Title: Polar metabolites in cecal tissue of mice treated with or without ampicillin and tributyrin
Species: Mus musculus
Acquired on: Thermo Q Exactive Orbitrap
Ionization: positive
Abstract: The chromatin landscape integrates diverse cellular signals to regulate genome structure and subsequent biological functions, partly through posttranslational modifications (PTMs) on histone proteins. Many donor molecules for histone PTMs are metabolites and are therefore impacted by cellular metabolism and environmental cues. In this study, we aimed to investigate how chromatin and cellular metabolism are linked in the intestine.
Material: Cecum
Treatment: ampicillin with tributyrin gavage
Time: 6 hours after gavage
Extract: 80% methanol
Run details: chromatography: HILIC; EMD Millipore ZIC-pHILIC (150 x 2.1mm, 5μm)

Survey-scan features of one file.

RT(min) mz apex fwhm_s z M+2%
16.71 236.077 7.7e4 15 - -
16.71 646.195 3.5e5 24 1 -
16.71 676.336 2.2e5 19 1 -
16.71 543.203 9.6e4 17 1 -
16.71 676.837 7.9e4 19 - -
16.71 581.150 6.8e4 20 1 -
16.74 303.155 3.8e5 20 - -
16.74 243.026 2.1e5 17 - -
16.74 261.037 9.3e4 29 - -
16.74 333.086 7.0e4 75 - -
16.75 543.132 8.2e5 24 1 9
16.75 570.554 4.8e5 24 2 -
16.75 478.155 2.1e5 19 1 -
16.75 571.306 1.9e5 22 - -
16.75 760.738 1.5e5 28 - -
16.75 608.240 1.3e5 17 1 48
16.77 120.065 5.6e5 115 - -
16.77 360.150 4.6e5 16 1 -
16.77 343.123 1.7e5 20 - -
16.77 249.072 1.6e5 16 - -
16.77 152.071 9.6e4 35 - -
16.77 285.121 9.2e4 35 - -
16.77 263.053 7.4e4 14 - -
16.77 255.061 6.8e4 13 - -
16.78 808.248 5.0e5 24 1 -
16.78 447.068 3.6e5 13 1 -
16.78 482.170 2.9e5 16 1 -
16.78 761.072 1.0e5 32 - -
16.78 633.235 7.5e4 15 - -
16.80 303.119 5.5e5 18 - -
16.80 247.104 2.3e5 18 - -
16.80 72.978 1.7e5 30 - -
16.80 243.158 1.0e5 20 - -
16.80 109.028 9.8e4 23 - -
16.80 397.145 7.9e4 18 - -
16.80 190.157 7.2e4 23 - -
16.81 570.805 6.2e5 22 1 -
16.81 765.205 1.7e5 23 1 -
16.81 573.213 8.7e4 16 1 -
16.81 860.314 7.3e4 61 - -
16.84 674.814 1.8e5 13 2 -
16.84 760.403 1.3e5 32 1 -
16.84 486.182 6.9e4 16 - -
16.86 163.060 2.3e5 22 - -
16.86 437.134 1.5e5 16 - -
16.86 264.071 9.3e4 22 - -
16.86 233.150 7.6e4 20 - -
16.86 304.122 7.3e4 18 - -
16.87 458.150 3.5e5 22 1 -
16.87 440.140 1.6e5 18 - -
16.87 590.228 1.0e5 16 - -
16.87 712.286 9.2e4 20 1 -
16.87 771.295 8.3e4 23 - -
16.89 204.087 3.5e5 33 - -
16.89 325.113 3.5e5 20 - -
16.89 97.028 2.8e5 25 - -
16.90 504.192 8.6e5 20 - -
16.90 710.252 3.4e5 20 1 9
16.90 666.245 1.7e5 20 - -
16.90 603.153 1.5e5 25 - -
16.90 728.244 1.2e5 14 1 -
16.90 482.197 8.5e4 14 - -
16.92 205.082 1.0e5 16 - -
16.93 707.186 2.7e5 25 1 -
16.93 667.227 2.5e5 18 1 -
16.93 770.291 2.4e5 23 - -
16.93 562.155 1.7e5 18 - -
16.93 466.214 1.4e5 16 1 -
16.93 709.254 9.6e4 20 - -
16.95 342.139 4.9e5 20 1 -
16.95 85.028 4.2e5 20 - -
16.95 180.087 3.0e5 23 - -
16.95 127.039 2.3e5 20 - -
16.95 145.049 2.3e5 23 1 -
16.95 126.055 1.5e5 176 - -
16.95 600.225 3.0e5 16 1 8
16.95 649.219 1.1e5 20 1 -
16.95 788.229 9.8e4 23 - -
16.95 671.201 8.5e4 14 1 -
16.95 837.333 6.9e4 20 - -
16.98 233.124 3.6e5 27 1 -
16.98 336.104 6.9e4 14 - -
16.98 676.258 1.9e5 14 1 -
16.98 870.308 1.1e5 52 1 -
17.01 202.647 4.1e5 16 - -
17.01 298.059 1.5e5 14 - -
17.04 298.187 2.2e5 18 1 -
17.04 72.977 1.4e5 18 - -
17.04 147.113 1.3e5 26 - -
17.04 150.058 7.0e4 31 - -
17.04 708.358 7.6e5 20 2 -
17.04 708.108 5.3e5 20 2 -
17.07 329.098 3.4e5 16 1 -
17.07 275.076 1.2e5 16 - -
17.07 383.129 9.1e4 18 - -
17.10 428.213 8.8e4 28 - -
17.10 256.166 8.7e4 156 - -
17.11 455.090 7.7e4 15 - -
17.14 700.277 2.4e5 17 1 8
17.14 529.187 2.1e5 15 1 5
17.14 529.971 1.4e5 15 1 21
17.14 478.179 8.9e4 15 1 -
17.16 319.161 1.6e5 18 1 -
17.16 191.066 1.5e5 17 - -
17.16 338.342 7.3e4 167 - -
17.17 792.227 8.6e4 17 1 16
17.19 239.139 8.4e5 167 1 -
17.19 100.076 6.3e5 103 1 -
17.19 135.101 3.2e5 40 - -
17.19 253.122 1.2e5 165 - -
17.19 334.124 9.3e4 40 - -
17.19 226.180 9.2e4 162 - -
17.20 529.985 1.8e5 17 1 -
17.20 545.959 1.2e5 17 1 -
17.22 289.114 8.5e4 17 - -
17.22 269.142 8.2e4 19 - -
17.25 262.140 6.1e5 19 1 -
17.25 151.626 4.5e5 8 2 -
17.25 144.982 4.1e5 97 - -
17.25 258.110 3.7e5 8 - -
17.25 84.044 3.7e5 29 - -
17.25 304.161 2.9e5 15 - -
17.25 422.036 2.7e5 15 - -
17.25 126.022 2.6e5 8 - -
17.25 151.035 2.2e5 117 - -
17.25 176.103 2.1e5 8 - -
17.25 149.064 9.6e4 8 - -
17.29 290.146 5.4e5 19 1 -
17.29 276.196 5.0e5 171 - -
17.29 405.009 2.6e5 15 1 -
17.29 241.155 1.1e5 178 - -
17.29 584.089 5.6e5 15 1 5
17.29 439.156 3.3e5 23 1 5
17.29 655.276 2.0e5 19 1 11
17.29 589.045 1.8e5 17 1 -
17.29 605.018 9.8e4 17 1 10
17.29 567.063 7.8e4 15 1 -
17.35 276.155 1.0e5 17 - -
17.36 710.365 1.5e5 31 - -
17.36 621.570 8.5e4 29 - -
17.36 634.219 7.5e4 17 1 8
17.36 557.613 7.0e4 17 2 -
17.38 260.197 6.7e5 19 1 -
17.38 106.086 2.4e5 184 - -
17.38 72.978 1.6e5 12 - -
17.38 124.039 1.5e5 222 - -
17.38 244.191 1.3e5 169 - -
17.39 710.078 3.5e5 33 - -
17.39 709.649 1.0e5 31 1 -
17.39 621.319 1.0e5 33 - -
17.39 621.445 9.3e4 27 - -
17.39 484.124 7.8e4 15 1 -
17.41 151.035 2.0e5 10 - -
17.41 152.057 1.5e5 17 - -
17.41 228.050 8.4e4 15 - -
17.41 405.161 7.9e4 14 - -
17.41 386.047 6.9e4 12 - -
17.41 391.146 6.8e4 19 - -
17.42 709.935 3.6e5 29 - -
17.42 710.221 2.6e5 27 - -
17.42 828.424 1.3e5 35 - -
17.42 621.194 8.2e4 33 2 -
17.45 323.145 1.4e5 21 - -
17.45 150.058 7.2e4 10 - -
17.45 709.792 2.4e5 35 1 -
17.45 828.090 2.0e5 29 - -
17.45 827.922 1.4e5 37 3 -
17.45 710.508 8.5e4 31 - -
17.48 188.139 4.0e5 21 1 -
17.48 328.595 1.2e5 14 2 -
17.48 388.135 7.2e4 16 - -
17.48 288.075 7.2e4 18 - -
17.51 186.124 9.5e4 29 - -
17.51 372.545 9.2e4 16 - -
17.52 654.186 7.1e5 16 1 10
17.52 744.083 6.2e5 16 1 7
17.52 612.181 2.3e5 17 1 7
17.52 634.163 8.3e4 16 1 -
17.54 319.114 1.1e5 16 - -
17.58 58.065 1.5e5 87 - -
17.58 177.051 1.3e5 18 - -
17.58 270.072 1.2e5 16 - -
17.58 225.016 8.7e4 18 - -
17.58 127.039 8.1e4 23 - -
17.61 123.594 4.8e5 21 - -
17.61 261.037 2.8e5 18 - -
17.61 278.063 1.4e5 16 - -
17.61 283.019 1.0e5 16 - -
17.61 243.026 9.6e4 18 - -
17.61 124.096 7.6e4 18 - -
17.67 142.948 7.4e4 60 - -
17.71 189.135 7.3e5 21 1 -
17.71 319.150 3.6e5 21 1 -
17.71 105.074 3.6e5 178 1 -
17.71 72.978 1.5e5 12 - -
17.71 247.178 1.0e5 19 - -
17.71 657.235 7.1e4 25 - -
17.74 320.109 2.5e5 16 1 -
17.74 84.044 1.9e5 50 - -
17.74 282.064 8.7e4 18 - -
